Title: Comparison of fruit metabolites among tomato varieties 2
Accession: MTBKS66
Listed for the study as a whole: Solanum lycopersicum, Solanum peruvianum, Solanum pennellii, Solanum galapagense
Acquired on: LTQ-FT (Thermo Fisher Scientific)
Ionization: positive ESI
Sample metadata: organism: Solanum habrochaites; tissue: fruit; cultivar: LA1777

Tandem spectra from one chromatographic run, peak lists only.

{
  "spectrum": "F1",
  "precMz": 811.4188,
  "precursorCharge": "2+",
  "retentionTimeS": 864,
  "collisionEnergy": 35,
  "masses": [666.203, 666.917, 680.227, 680.976, 722.752, 728.088, 736.778, 737.455, 788.469, 793.615, 1066.446, 1164.473, 1165.525, 1222.519],
  "heights": [10, 6, 53, 16, 11, 7, 100, 36, 23, 9, 7, 7, 18, 7]
}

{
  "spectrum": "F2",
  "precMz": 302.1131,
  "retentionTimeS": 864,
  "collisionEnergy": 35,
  "masses": [97.110, 127.121, 145.065, 147.093, 181.234, 221.172, 243.983, 266.187, 267.145, 275.026, 284.186, 285.246, 293.078, 293.774],
  "heights": [11, 19, 43, 10, 16, 35, 11, 57, 13, 52, 83, 21, 100, 13]
}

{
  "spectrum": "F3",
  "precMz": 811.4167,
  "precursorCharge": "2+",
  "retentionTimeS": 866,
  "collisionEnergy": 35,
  "masses": [665.984, 666.711, 680.232, 680.977, 722.988, 727.839, 736.922, 788.470, 793.662, 1066.436, 1164.482, 1165.487, 1166.588, 1222.490],
  "heights": [4, 9, 39, 12, 14, 4, 100, 18, 10, 6, 6, 15, 6, 7]
}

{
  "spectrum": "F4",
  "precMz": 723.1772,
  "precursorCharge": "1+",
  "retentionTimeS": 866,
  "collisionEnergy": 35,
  "masses": [513.152, 536.469, 537.116, 543.130, 561.342, 562.221, 587.214, 666.163, 678.056, 680.673, 687.370, 691.092, 705.264, 706.405],
  "heights": [22, 15, 9, 12, 24, 13, 9, 41, 16, 11, 18, 19, 100, 43]
}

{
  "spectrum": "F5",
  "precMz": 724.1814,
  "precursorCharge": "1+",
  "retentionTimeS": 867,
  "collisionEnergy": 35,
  "masses": [273.980, 500.427, 524.667, 531.138, 561.104, 584.748, 614.767, 643.204, 668.265, 674.708, 688.423, 691.716, 693.088, 706.031],
  "heights": [9, 19, 13, 21, 25, 32, 17, 22, 32, 19, 12, 13, 12, 100]
}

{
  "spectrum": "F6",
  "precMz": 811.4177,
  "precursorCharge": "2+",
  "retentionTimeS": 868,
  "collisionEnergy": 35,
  "masses": [666.245, 680.358, 722.472, 723.185, 728.123, 736.997, 788.506, 793.828, 995.434, 1066.484, 1164.531, 1165.518, 1166.515, 1222.521],
  "heights": [10, 51, 3, 11, 5, 100, 20, 9, 3, 6, 6, 14, 4, 7]
}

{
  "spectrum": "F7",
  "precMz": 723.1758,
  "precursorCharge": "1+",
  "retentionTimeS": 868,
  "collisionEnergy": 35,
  "masses": [428.323, 453.027, 495.084, 560.141, 561.404, 605.249, 619.894, 641.660, 647.902, 655.779, 662.577, 700.892, 705.246, 706.315],
  "heights": [12, 9, 11, 10, 20, 16, 25, 15, 14, 20, 20, 12, 100, 9]
}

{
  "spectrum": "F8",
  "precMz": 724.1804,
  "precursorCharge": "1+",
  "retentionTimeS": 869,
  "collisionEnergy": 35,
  "masses": [354.294, 382.012, 554.039, 559.733, 561.445, 563.348, 599.151, 619.510, 669.313, 688.294, 694.259, 705.279, 706.260, 707.831],
  "heights": [21, 22, 23, 18, 44, 17, 21, 24, 25, 51, 47, 29, 100, 56]
}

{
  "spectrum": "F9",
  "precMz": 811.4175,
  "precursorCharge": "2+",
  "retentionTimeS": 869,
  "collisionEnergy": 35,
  "masses": [666.284, 680.226, 680.983, 722.795, 727.973, 736.910, 788.519, 793.240, 794.093, 1066.497, 1164.489, 1165.529, 1166.547, 1222.556],
  "heights": [7, 38, 11, 8, 4, 100, 19, 4, 5, 6, 7, 12, 6, 7]
}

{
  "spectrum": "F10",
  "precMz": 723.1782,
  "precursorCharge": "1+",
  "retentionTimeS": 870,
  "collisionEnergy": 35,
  "masses": [438.341, 543.256, 549.091, 560.807, 561.419, 617.804, 627.350, 642.272, 667.095, 677.502, 687.347, 691.241, 704.269, 705.305],
  "heights": [12, 15, 13, 26, 24, 14, 24, 20, 11, 37, 11, 13, 16, 100]
}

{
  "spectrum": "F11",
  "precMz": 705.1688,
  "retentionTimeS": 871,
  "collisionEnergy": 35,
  "masses": [319.032, 363.239, 513.154, 525.223, 530.886, 543.014, 591.513, 593.081, 616.283, 659.233, 661.625, 677.226, 687.207, 688.371],
  "heights": [32, 22, 65, 21, 14, 51, 15, 21, 18, 14, 23, 17, 100, 23]
}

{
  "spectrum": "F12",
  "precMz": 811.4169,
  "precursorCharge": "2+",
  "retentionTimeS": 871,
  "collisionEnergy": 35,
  "masses": [666.420, 680.221, 680.995, 722.775, 728.025, 736.741, 737.466, 788.552, 793.986, 1066.490, 1164.497, 1165.488, 1166.484, 1222.480],
  "heights": [20, 55, 16, 15, 7, 100, 35, 24, 7, 9, 10, 22, 6, 9]
}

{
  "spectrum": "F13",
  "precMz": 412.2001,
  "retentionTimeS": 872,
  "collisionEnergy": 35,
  "masses": [343.943, 376.132, 377.114, 394.152, 402.940],
  "heights": [3, 2, 1, 100, 1]
}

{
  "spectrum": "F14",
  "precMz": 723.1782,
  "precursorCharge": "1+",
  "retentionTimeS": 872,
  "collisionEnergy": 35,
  "masses": [223.162, 384.330, 391.007, 513.097, 543.417, 560.894, 561.934, 624.724, 641.754, 667.115, 671.151, 680.289, 704.349, 705.276],
  "heights": [17, 13, 11, 40, 26, 96, 39, 11, 34, 11, 17, 15, 27, 100]
}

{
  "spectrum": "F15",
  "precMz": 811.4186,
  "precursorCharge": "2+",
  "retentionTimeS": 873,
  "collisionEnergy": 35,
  "masses": [666.225, 680.234, 680.959, 722.945, 736.758, 737.453, 788.480, 793.209, 793.980, 1066.434, 1164.475, 1165.496, 1166.515, 1222.536],
  "heights": [13, 52, 15, 16, 100, 30, 24, 5, 7, 7, 10, 20, 6, 8]
}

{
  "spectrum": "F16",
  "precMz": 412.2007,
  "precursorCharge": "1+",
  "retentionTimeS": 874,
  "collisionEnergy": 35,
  "masses": [250.168, 343.875, 376.171, 394.210, 403.333],
  "heights": [2, 7, 1, 100, 1]
}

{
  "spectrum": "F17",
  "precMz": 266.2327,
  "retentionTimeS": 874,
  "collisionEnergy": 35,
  "masses": [123.148, 166.039, 174.206, 180.153, 184.237, 195.002, 202.005, 222.123, 223.122, 238.064, 239.116, 248.234, 249.159, 258.265],
  "heights": [6, 5, 4, 4, 5, 3, 20, 100, 16, 27, 4, 14, 4, 18]
}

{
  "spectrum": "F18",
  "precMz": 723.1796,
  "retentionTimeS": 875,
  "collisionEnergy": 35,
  "masses": [543.293, 544.495, 550.796, 552.035, 560.199, 633.374, 635.244, 642.050, 668.750, 676.129, 680.302, 680.914, 690.973, 704.919],
  "heights": [31, 19, 19, 15, 35, 26, 13, 13, 20, 15, 13, 23, 34, 100]
}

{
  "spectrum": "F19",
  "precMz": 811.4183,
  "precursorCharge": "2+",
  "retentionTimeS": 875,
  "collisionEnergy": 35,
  "masses": [666.615, 680.245, 681.003, 722.531, 723.211, 736.757, 737.481, 788.345, 789.096, 793.529, 1066.498, 1164.545, 1165.546, 1222.527],
  "heights": [10, 45, 17, 5, 14, 100, 29, 14, 7, 8, 7, 7, 19, 8]
}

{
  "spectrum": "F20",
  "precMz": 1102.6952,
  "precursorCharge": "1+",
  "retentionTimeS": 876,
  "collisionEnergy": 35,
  "masses": [391.294, 485.282, 486.310, 607.166, 608.136, 647.169, 648.287, 665.236, 666.250, 892.637, 893.404, 1044.450, 1083.939, 1084.600],
  "heights": [5, 13, 16, 9, 16, 19, 19, 58, 100, 8, 11, 23, 5, 41]
}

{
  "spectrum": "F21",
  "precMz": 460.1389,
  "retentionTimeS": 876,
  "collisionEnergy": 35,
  "masses": [193.167, 211.063, 228.082, 296.076, 314.097, 331.093, 385.215, 442.168],
  "heights": [2, 3, 2, 10, 11, 100, 8, 3]
}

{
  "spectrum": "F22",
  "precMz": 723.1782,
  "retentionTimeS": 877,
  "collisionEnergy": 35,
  "masses": [513.120, 514.227, 542.254, 543.332, 561.104, 591.471, 641.805, 642.543, 672.968, 679.492, 691.453, 704.440, 705.347, 706.374],
  "heights": [24, 13, 22, 27, 77, 13, 15, 17, 13, 31, 13, 42, 100, 33]
}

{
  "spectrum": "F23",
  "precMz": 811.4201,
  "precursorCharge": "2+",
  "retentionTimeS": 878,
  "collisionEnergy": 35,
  "masses": [666.277, 679.800, 680.456, 723.027, 736.948, 737.990, 788.534, 793.585, 1065.470, 1066.433, 1164.459, 1165.504, 1166.557, 1222.554],
  "heights": [13, 6, 45, 15, 100, 4, 17, 8, 4, 7, 7, 14, 4, 6]
}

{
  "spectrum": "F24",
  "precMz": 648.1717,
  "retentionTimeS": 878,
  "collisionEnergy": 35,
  "masses": [264.069, 338.912, 357.127, 393.008, 411.115, 466.982, 468.038, 486.048, 630.097],
  "heights": [7, 2, 7, 2, 2, 1, 3, 100, 2]
}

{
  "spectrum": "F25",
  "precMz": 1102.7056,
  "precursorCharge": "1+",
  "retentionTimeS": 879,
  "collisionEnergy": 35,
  "masses": [339.297, 485.353, 486.257, 607.171, 608.315, 647.284, 648.288, 665.312, 666.323, 835.505, 892.364, 893.235, 1044.416, 1084.480],
  "heights": [8, 12, 27, 10, 10, 30, 32, 85, 100, 9, 10, 17, 34, 68]
}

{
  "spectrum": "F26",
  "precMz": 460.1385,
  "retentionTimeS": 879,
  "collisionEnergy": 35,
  "masses": [193.052, 211.056, 228.050, 253.146, 296.140, 313.961, 331.057, 385.074, 442.014, 443.190, 450.999],
  "heights": [2, 3, 1, 1, 11, 12, 100, 8, 3, 1, 1]
}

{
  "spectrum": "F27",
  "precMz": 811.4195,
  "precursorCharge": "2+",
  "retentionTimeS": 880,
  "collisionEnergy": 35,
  "masses": [666.504, 679.817, 680.490, 723.007, 728.121, 736.766, 737.421, 738.061, 788.504, 793.655, 1066.508, 1164.609, 1165.560, 1222.507],
  "heights": [18, 13, 59, 17, 6, 100, 35, 7, 25, 7, 7, 7, 20, 8]
}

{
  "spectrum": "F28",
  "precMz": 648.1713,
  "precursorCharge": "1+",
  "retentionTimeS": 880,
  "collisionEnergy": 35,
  "masses": [264.036, 339.120, 356.982, 392.989, 411.182, 468.107, 486.027, 630.004],
  "heights": [7, 2, 7, 2, 3, 3, 100, 2]
}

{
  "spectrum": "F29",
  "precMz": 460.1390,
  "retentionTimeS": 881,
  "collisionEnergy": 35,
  "masses": [136.178, 193.218, 211.045, 228.037, 253.214, 296.168, 298.324, 313.979, 331.102, 385.136, 414.207, 442.271, 443.116, 450.939],
  "heights": [3, 2, 2, 3, 7, 8, 1, 11, 100, 5, 2, 4, 3, 3]
}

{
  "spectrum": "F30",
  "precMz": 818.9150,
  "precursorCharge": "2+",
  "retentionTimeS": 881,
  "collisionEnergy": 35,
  "masses": [679.827, 680.587, 722.562, 736.547, 737.381, 777.734, 778.512, 786.330, 787.025, 801.049, 1065.469, 1164.460, 1165.499, 1221.543],
  "heights": [53, 34, 23, 100, 19, 52, 36, 77, 85, 25, 20, 52, 35, 26]
}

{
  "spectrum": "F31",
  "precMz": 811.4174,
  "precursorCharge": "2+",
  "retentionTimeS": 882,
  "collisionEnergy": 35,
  "masses": [666.155, 680.339, 722.925, 728.243, 736.818, 737.567, 788.282, 789.084, 793.601, 995.383, 1066.397, 1164.573, 1165.476, 1222.537],
  "heights": [16, 60, 18, 7, 100, 29, 18, 11, 10, 6, 8, 8, 17, 6]
}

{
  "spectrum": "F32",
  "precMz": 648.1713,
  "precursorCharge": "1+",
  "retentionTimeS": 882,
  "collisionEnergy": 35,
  "masses": [264.076, 338.938, 357.087, 393.147, 411.114, 468.107, 486.040, 630.070],
  "heights": [6, 3, 7, 2, 2, 3, 100, 3]
}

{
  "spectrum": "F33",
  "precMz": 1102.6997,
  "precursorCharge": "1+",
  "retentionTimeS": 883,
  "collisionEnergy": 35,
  "masses": [339.233, 485.311, 486.300, 608.288, 647.336, 648.408, 665.285, 666.313, 892.767, 989.567, 1044.224, 1074.473, 1084.082, 1084.712],
  "heights": [5, 15, 25, 9, 10, 36, 85, 100, 25, 9, 19, 8, 13, 37]
}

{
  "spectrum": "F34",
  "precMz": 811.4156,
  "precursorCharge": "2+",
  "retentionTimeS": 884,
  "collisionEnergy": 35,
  "masses": [666.155, 680.211, 680.903, 722.815, 736.761, 737.483, 788.503, 794.036, 995.456, 1066.419, 1164.460, 1165.467, 1166.504, 1222.576],
  "heights": [10, 51, 20, 16, 100, 39, 27, 9, 7, 7, 9, 19, 6, 7]
}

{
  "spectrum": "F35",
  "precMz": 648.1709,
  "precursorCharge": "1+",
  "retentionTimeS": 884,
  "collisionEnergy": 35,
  "masses": [264.043, 339.035, 357.051, 393.148, 411.179, 468.122, 486.050, 630.266],
  "heights": [7, 2, 7, 2, 2, 3, 100, 3]
}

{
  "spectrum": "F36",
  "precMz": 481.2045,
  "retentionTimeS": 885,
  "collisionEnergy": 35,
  "masses": [277.234, 284.236, 301.157, 319.221],
  "heights": [5, 3, 2, 100]
}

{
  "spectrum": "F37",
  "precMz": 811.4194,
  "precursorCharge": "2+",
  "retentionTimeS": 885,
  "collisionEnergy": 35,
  "masses": [666.175, 680.229, 681.040, 722.726, 727.835, 736.874, 788.286, 789.000, 793.653, 1066.448, 1164.517, 1165.528, 1166.503, 1222.553],
  "heights": [10, 42, 8, 9, 4, 100, 14, 5, 8, 5, 9, 15, 4, 7]
}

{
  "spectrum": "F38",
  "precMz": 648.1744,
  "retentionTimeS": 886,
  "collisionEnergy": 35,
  "masses": [264.087, 338.916, 357.096, 393.121, 411.271, 468.164, 486.047, 527.299, 630.140],
  "heights": [7, 2, 7, 2, 2, 3, 100, 2, 6]
}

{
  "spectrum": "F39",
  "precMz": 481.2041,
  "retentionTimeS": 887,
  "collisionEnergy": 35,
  "masses": [277.173, 284.165, 301.176, 319.160],
  "heights": [6, 3, 2, 100]
}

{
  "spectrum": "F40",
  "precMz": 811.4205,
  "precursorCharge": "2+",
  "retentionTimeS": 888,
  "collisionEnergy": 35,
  "masses": [666.234, 666.994, 680.403, 681.325, 722.829, 727.771, 736.782, 737.479, 788.490, 794.091, 1066.435, 1164.478, 1165.489, 1166.490],
  "heights": [14, 5, 57, 5, 13, 5, 100, 36, 22, 5, 7, 7, 15, 6]
}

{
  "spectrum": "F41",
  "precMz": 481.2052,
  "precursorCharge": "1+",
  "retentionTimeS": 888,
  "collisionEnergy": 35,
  "masses": [277.168, 284.141, 301.202, 319.134],
  "heights": [6, 3, 1, 100]
}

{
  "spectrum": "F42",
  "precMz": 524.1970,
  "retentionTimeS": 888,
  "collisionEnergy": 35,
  "masses": [165.057, 183.049, 248.869, 273.139, 291.090, 309.102, 324.869, 327.056, 344.337, 345.008, 488.341, 489.066, 505.355, 506.202],
  "heights": [25, 28, 38, 14, 18, 49, 14, 100, 26, 62, 47, 21, 16, 56]
}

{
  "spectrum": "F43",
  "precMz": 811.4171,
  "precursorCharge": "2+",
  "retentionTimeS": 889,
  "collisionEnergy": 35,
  "masses": [666.183, 680.193, 680.990, 722.794, 723.553, 736.771, 737.396, 738.039, 788.435, 793.677, 1066.452, 1164.493, 1165.491, 1222.565],
  "heights": [15, 58, 16, 16, 7, 100, 29, 7, 21, 10, 8, 8, 21, 7]
}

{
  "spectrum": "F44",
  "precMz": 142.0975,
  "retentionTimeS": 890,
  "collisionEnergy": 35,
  "masses": [86.009, 98.068, 101.047, 113.111, 114.109, 119.136, 123.966, 125.094, 132.972, 135.828],
  "heights": [6, 100, 4, 2, 38, 2, 74, 10, 4, 3]
}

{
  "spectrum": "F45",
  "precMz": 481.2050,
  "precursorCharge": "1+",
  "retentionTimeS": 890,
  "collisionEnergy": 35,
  "masses": [277.186, 284.285, 301.124, 319.178],
  "heights": [6, 3, 1, 100]
}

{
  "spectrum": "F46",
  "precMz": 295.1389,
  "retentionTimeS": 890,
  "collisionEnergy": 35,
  "masses": [223.260, 231.218, 239.268, 249.153, 250.096, 257.846, 266.156, 267.104, 273.339, 277.111, 278.191, 283.034, 286.334, 287.164],
  "heights": [6, 5, 5, 88, 60, 7, 9, 18, 10, 31, 15, 8, 100, 15]
}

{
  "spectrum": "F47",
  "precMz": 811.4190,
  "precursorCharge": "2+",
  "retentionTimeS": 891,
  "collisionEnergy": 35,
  "masses": [666.193, 680.409, 722.752, 728.075, 736.886, 737.900, 788.289, 788.981, 793.659, 1066.491, 1164.575, 1165.520, 1166.525, 1222.539],
  "heights": [14, 53, 9, 5, 100, 6, 14, 6, 11, 6, 8, 14, 6, 9]
}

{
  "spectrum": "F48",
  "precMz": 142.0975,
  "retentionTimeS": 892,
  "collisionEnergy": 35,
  "masses": [86.030, 95.076, 96.988, 98.048, 107.083, 108.044, 114.133, 123.996],
  "heights": [4, 1, 4, 100, 2, 4, 23, 63]
}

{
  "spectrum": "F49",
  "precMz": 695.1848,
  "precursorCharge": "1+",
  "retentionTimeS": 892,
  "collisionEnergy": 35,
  "masses": [297.154, 371.312, 503.942, 533.127, 553.385, 589.256, 611.719, 621.236, 623.168, 629.015, 648.462, 676.757, 678.179, 685.927],
  "heights": [29, 30, 24, 52, 29, 20, 22, 68, 25, 65, 20, 100, 20, 43]
}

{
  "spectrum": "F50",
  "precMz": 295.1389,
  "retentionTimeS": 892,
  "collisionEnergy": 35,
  "masses": [237.269, 249.091, 250.049, 250.943, 251.937, 257.790, 262.986, 266.234, 267.130, 276.936, 277.857, 278.865, 286.144, 286.917],
  "heights": [4, 57, 20, 24, 4, 9, 8, 4, 8, 22, 8, 10, 100, 23]
}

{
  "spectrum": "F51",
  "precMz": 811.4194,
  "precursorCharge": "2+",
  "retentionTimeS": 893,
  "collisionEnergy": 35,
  "masses": [666.247, 680.369, 722.851, 728.113, 736.782, 737.469, 788.310, 789.101, 793.621, 1066.464, 1164.409, 1165.523, 1166.615, 1222.562],
  "heights": [13, 60, 14, 6, 100, 32, 17, 13, 12, 7, 9, 22, 7, 10]
}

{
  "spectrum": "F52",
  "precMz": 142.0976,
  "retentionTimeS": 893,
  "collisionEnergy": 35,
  "masses": [69.905, 79.104, 97.997, 101.122, 107.138, 114.118, 115.122, 123.997, 125.137, 133.093],
  "heights": [1, 2, 100, 3, 5, 17, 2, 43, 18, 2]
}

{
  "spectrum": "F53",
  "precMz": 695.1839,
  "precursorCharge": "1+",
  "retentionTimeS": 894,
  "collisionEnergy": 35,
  "masses": [411.965, 501.409, 533.371, 562.787, 590.138, 607.151, 615.027, 617.227, 621.148, 647.902, 670.288, 677.114, 678.231, 685.840],
  "heights": [15, 22, 18, 17, 19, 13, 41, 12, 21, 19, 14, 100, 26, 25]
}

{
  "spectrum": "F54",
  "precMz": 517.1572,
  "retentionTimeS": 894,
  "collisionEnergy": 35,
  "masses": [163.085, 307.145, 324.214, 324.901, 498.381, 499.201],
  "heights": [100, 9, 6, 44, 1, 3]
}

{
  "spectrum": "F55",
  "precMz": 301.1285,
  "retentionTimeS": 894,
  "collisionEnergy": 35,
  "masses": [122.142, 205.046, 213.014, 255.190, 256.870, 265.264, 266.146, 277.708, 283.011, 283.710, 284.770, 289.945, 292.165, 292.771],
  "heights": [2, 1, 2, 11, 2, 3, 1, 4, 18, 2, 3, 1, 100, 24]
}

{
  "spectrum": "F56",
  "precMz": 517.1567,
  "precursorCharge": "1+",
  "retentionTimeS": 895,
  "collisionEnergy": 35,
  "masses": [163.045, 307.113, 325.020, 499.173],
  "heights": [100, 7, 45, 1]
}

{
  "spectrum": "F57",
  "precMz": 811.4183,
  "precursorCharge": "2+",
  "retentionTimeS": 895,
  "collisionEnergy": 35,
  "masses": [666.135, 666.858, 680.239, 681.063, 722.779, 728.213, 736.788, 737.484, 788.500, 793.660, 1066.487, 1164.533, 1165.509, 1222.517],
  "heights": [16, 6, 57, 17, 14, 7, 100, 37, 22, 12, 7, 9, 17, 7]
}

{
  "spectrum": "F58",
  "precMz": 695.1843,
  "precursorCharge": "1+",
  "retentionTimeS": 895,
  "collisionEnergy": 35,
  "masses": [458.303, 509.258, 516.342, 521.027, 528.287, 533.165, 549.229, 564.530, 614.131, 621.239, 640.362, 655.215, 677.264, 681.721],
  "heights": [13, 15, 14, 18, 29, 42, 12, 12, 13, 41, 21, 20, 100, 18]
}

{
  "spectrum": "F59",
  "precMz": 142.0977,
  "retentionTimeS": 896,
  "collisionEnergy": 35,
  "masses": [78.986, 83.087, 85.957, 97.995, 100.051, 101.046, 106.027, 107.012, 112.005, 113.140, 114.100, 122.843, 124.131, 125.122],
  "heights": [3, 4, 1, 100, 16, 4, 2, 16, 3, 4, 12, 2, 53, 14]
}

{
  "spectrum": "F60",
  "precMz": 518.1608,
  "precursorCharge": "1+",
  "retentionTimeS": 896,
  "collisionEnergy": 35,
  "masses": [163.056, 164.104, 306.999, 308.159, 324.834, 325.862, 371.294, 389.148, 421.864, 427.943, 486.297, 496.176, 499.333, 500.266],
  "heights": [100, 65, 5, 7, 32, 58, 3, 3, 3, 5, 6, 2, 6, 14]
}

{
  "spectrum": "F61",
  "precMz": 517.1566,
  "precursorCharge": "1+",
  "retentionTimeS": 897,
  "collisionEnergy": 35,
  "masses": [163.058, 307.137, 324.311, 324.946, 499.226],
  "heights": [100, 8, 9, 42, 1]
}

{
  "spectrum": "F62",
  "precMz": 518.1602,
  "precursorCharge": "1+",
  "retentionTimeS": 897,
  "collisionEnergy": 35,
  "masses": [163.075, 164.185, 307.138, 308.217, 324.944, 325.828, 453.344, 457.454, 474.084, 486.195, 500.050, 501.125, 505.686, 509.781],
  "heights": [100, 68, 5, 8, 32, 48, 4, 3, 3, 2, 10, 4, 2, 2]
}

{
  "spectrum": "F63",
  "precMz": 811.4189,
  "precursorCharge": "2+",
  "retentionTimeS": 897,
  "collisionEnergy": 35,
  "masses": [666.174, 679.806, 680.486, 722.772, 728.262, 736.942, 788.342, 788.944, 793.621, 1066.383, 1164.428, 1165.482, 1166.491, 1222.598],
  "heights": [9, 10, 44, 10, 5, 100, 13, 5, 7, 5, 8, 15, 6, 6]
}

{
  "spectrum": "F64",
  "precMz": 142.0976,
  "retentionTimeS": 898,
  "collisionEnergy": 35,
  "masses": [98.019, 100.127, 108.937, 114.068, 124.164, 125.058],
  "heights": [100, 11, 1, 17, 49, 22]
}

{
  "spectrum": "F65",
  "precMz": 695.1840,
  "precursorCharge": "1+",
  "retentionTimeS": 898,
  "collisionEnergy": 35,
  "masses": [437.327, 481.568, 488.534, 523.169, 533.030, 553.411, 554.693, 564.009, 606.081, 613.550, 621.478, 672.144, 677.075, 678.431],
  "heights": [11, 8, 9, 11, 11, 100, 13, 11, 13, 39, 35, 13, 9, 8]
}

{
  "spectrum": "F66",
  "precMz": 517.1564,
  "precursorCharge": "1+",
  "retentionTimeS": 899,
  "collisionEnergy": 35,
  "masses": [163.031, 307.154, 324.256, 324.982],
  "heights": [100, 7, 5, 47]
}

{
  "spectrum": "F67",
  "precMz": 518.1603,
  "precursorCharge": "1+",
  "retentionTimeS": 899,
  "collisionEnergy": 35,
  "masses": [163.006, 164.075, 307.133, 308.188, 324.810, 325.823, 363.365, 430.208, 465.852, 484.025, 486.329, 499.251, 500.242, 501.435],
  "heights": [100, 66, 7, 12, 26, 54, 2, 3, 3, 2, 2, 4, 6, 5]
}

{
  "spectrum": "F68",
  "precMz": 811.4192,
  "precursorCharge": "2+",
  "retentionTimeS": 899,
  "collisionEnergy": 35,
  "masses": [666.514, 680.353, 723.056, 727.850, 736.429, 737.101, 788.516, 793.986, 802.077, 1065.498, 1066.430, 1164.676, 1165.552, 1222.490],
  "heights": [8, 59, 14, 4, 17, 100, 20, 7, 4, 4, 8, 9, 15, 8]
}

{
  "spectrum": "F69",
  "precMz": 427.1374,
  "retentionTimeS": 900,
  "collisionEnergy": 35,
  "masses": [150.152, 265.272, 330.984, 335.320, 337.234, 346.084, 365.725, 375.315, 380.192, 399.111, 407.812, 409.139, 410.024, 418.105],
  "heights": [19, 19, 37, 25, 35, 91, 29, 45, 23, 29, 21, 100, 35, 88]
}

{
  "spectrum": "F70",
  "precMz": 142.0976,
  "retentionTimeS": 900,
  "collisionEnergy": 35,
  "masses": [60.069, 81.023, 81.984, 95.069, 98.006, 109.083, 113.133, 114.886, 124.106, 133.138, 133.908],
  "heights": [18, 4, 4, 3, 100, 2, 1, 3, 78, 10, 4]
}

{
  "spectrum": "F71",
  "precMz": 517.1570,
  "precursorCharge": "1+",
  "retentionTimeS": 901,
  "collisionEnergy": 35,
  "masses": [163.093, 307.118, 324.227, 324.872],
  "heights": [100, 8, 7, 45]
}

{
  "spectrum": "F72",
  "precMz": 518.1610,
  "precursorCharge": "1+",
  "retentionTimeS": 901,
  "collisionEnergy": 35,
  "masses": [163.066, 164.115, 307.302, 308.152, 324.916, 325.879, 356.073, 437.256, 453.109, 477.492, 484.833, 500.387, 509.177],
  "heights": [100, 60, 4, 7, 40, 45, 3, 1, 1, 2, 1, 5, 4]
}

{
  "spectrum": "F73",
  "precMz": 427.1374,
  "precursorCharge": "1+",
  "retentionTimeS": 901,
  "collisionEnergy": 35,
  "masses": [250.076, 265.258, 335.213, 346.077, 367.943, 369.230, 375.246, 380.909, 382.987, 396.926, 399.177, 409.200, 410.070, 417.954],
  "heights": [49, 42, 36, 42, 50, 30, 47, 67, 28, 36, 43, 99, 99, 100]
}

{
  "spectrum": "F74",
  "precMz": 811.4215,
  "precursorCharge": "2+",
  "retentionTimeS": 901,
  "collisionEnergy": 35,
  "masses": [666.200, 679.778, 680.456, 722.819, 728.506, 736.447, 737.097, 788.510, 793.708, 1066.513, 1164.549, 1165.530, 1166.562, 1222.495],
  "heights": [12, 10, 49, 13, 5, 20, 100, 20, 10, 7, 7, 19, 6, 8]
}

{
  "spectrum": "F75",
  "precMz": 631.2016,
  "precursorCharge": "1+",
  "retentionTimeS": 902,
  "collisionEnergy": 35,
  "masses": [307.126, 325.139, 439.296, 451.070, 467.841, 469.073, 478.048, 534.616, 549.004, 550.353, 566.197, 608.672, 613.148, 614.552],
  "heights": [20, 2, 2, 3, 2, 100, 3, 3, 2, 4, 4, 2, 15, 3]
}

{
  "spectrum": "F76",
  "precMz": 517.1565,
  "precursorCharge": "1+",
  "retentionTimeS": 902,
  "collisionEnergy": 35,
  "masses": [163.079, 307.124, 324.245, 324.948],
  "heights": [100, 7, 7, 43]
}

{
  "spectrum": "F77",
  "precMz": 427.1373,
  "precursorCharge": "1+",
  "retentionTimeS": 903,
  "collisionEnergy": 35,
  "masses": [190.051, 215.036, 249.902, 265.304, 330.654, 346.038, 356.167, 372.894, 395.430, 409.152, 410.290, 413.007, 415.443, 418.375],
  "heights": [15, 12, 18, 24, 28, 42, 22, 13, 41, 100, 49, 32, 10, 61]
}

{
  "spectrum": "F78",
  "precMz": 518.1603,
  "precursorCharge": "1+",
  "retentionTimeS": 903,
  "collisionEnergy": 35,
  "masses": [163.081, 164.132, 181.037, 308.187, 324.882, 325.821, 356.079, 371.106, 428.064, 431.729, 436.729, 471.989, 486.227, 500.273],
  "heights": [100, 71, 4, 9, 32, 48, 6, 3, 3, 3, 3, 3, 9, 12]
}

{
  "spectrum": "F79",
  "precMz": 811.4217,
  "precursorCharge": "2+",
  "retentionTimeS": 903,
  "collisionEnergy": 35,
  "masses": [666.361, 680.201, 680.854, 722.817, 736.771, 737.559, 788.339, 789.117, 793.620, 1066.429, 1164.486, 1165.511, 1166.598, 1222.525],
  "heights": [18, 43, 16, 16, 100, 35, 15, 10, 11, 7, 9, 23, 9, 7]
}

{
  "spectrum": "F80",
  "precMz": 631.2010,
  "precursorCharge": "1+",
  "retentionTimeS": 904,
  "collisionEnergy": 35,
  "masses": [307.048, 323.149, 415.263, 421.001, 439.313, 451.098, 469.013, 482.880, 535.285, 560.660, 599.354, 613.157, 614.345, 622.607],
  "heights": [28, 3, 2, 3, 3, 4, 100, 2, 2, 3, 3, 24, 2, 2]
}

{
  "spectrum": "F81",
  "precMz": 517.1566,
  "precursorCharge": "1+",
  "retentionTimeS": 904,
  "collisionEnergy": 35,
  "masses": [163.059, 307.145, 324.112, 324.827],
  "heights": [100, 7, 3, 47]
}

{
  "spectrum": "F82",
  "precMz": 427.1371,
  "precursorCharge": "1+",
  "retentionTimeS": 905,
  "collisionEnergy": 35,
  "masses": [263.986, 265.160, 312.746, 328.309, 337.262, 356.043, 366.435, 381.236, 383.348, 399.888, 409.339, 410.471, 413.764, 418.420],
  "heights": [11, 31, 13, 10, 11, 11, 13, 12, 44, 11, 100, 22, 26, 54]
}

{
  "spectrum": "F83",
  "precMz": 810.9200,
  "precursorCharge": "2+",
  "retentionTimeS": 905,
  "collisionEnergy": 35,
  "masses": [666.089, 680.090, 680.914, 722.638, 736.535, 737.401, 787.779, 788.634, 793.214, 801.589, 1065.445, 1164.441, 1165.541, 1221.486],
  "heights": [12, 58, 5, 10, 100, 11, 9, 14, 10, 5, 7, 17, 8, 8]
}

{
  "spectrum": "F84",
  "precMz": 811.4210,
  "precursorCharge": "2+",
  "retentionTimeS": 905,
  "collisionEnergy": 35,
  "masses": [666.159, 680.255, 680.943, 722.884, 727.953, 736.816, 737.565, 788.290, 788.989, 793.635, 1066.447, 1164.554, 1165.537, 1222.510],
  "heights": [11, 45, 14, 13, 8, 100, 24, 16, 7, 10, 6, 10, 18, 6]
}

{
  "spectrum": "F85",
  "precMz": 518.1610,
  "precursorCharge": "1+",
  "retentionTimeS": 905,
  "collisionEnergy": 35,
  "masses": [163.072, 164.132, 307.063, 308.151, 324.801, 325.946, 356.146, 441.321, 473.955, 485.370, 486.274, 499.549, 500.318, 508.932],
  "heights": [100, 70, 6, 9, 37, 56, 4, 3, 4, 4, 5, 4, 8, 6]
}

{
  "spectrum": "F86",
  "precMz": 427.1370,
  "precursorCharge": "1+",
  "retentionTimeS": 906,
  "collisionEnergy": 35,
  "masses": [255.233, 264.183, 265.195, 294.862, 330.754, 345.020, 346.094, 380.220, 382.999, 409.153, 410.295, 417.491, 418.219, 418.967],
  "heights": [20, 24, 100, 16, 28, 40, 42, 21, 35, 68, 45, 60, 73, 50]
}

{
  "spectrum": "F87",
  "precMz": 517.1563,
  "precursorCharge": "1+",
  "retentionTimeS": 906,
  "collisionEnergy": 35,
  "masses": [163.061, 307.060, 324.767, 340.058, 484.379, 485.353, 498.314, 499.287, 508.491],
  "heights": [100, 8, 53, 1, 4, 3, 2, 2, 1]
}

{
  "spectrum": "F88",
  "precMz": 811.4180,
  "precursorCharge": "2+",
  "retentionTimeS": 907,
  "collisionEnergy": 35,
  "masses": [666.206, 680.275, 680.985, 722.788, 727.986, 736.760, 737.458, 788.353, 789.031, 1066.537, 1164.507, 1165.515, 1166.512, 1222.494],
  "heights": [16, 50, 16, 14, 6, 100, 35, 17, 5, 7, 8, 17, 7, 8]
}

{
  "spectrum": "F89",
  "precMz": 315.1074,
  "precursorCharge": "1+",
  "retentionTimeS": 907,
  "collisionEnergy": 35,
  "masses": [193.174, 219.122, 249.112, 250.172, 251.251, 260.907, 269.216, 273.075, 278.969, 287.099, 296.915, 298.300, 300.213, 306.187],
  "heights": [11, 22, 18, 39, 13, 22, 100, 33, 36, 36, 39, 13, 20, 91]
}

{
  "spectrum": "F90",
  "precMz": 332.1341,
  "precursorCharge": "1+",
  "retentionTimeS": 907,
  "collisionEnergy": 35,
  "masses": [171.125, 180.086, 181.141, 213.131, 219.081, 220.138, 262.130, 278.823, 280.121, 287.155, 315.136, 315.972, 324.197, 326.872],
  "heights": [12, 49, 43, 8, 46, 100, 70, 12, 62, 10, 38, 14, 23, 7]
}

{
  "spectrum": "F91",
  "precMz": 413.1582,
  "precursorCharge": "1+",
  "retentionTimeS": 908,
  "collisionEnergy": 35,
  "masses": [182.117, 232.956, 250.901, 344.912, 355.403, 369.024, 377.160, 381.205, 385.802, 394.322, 395.241, 396.017, 400.981, 404.175],
  "heights": [7, 95, 100, 20, 8, 13, 7, 10, 9, 31, 32, 11, 7, 23]
}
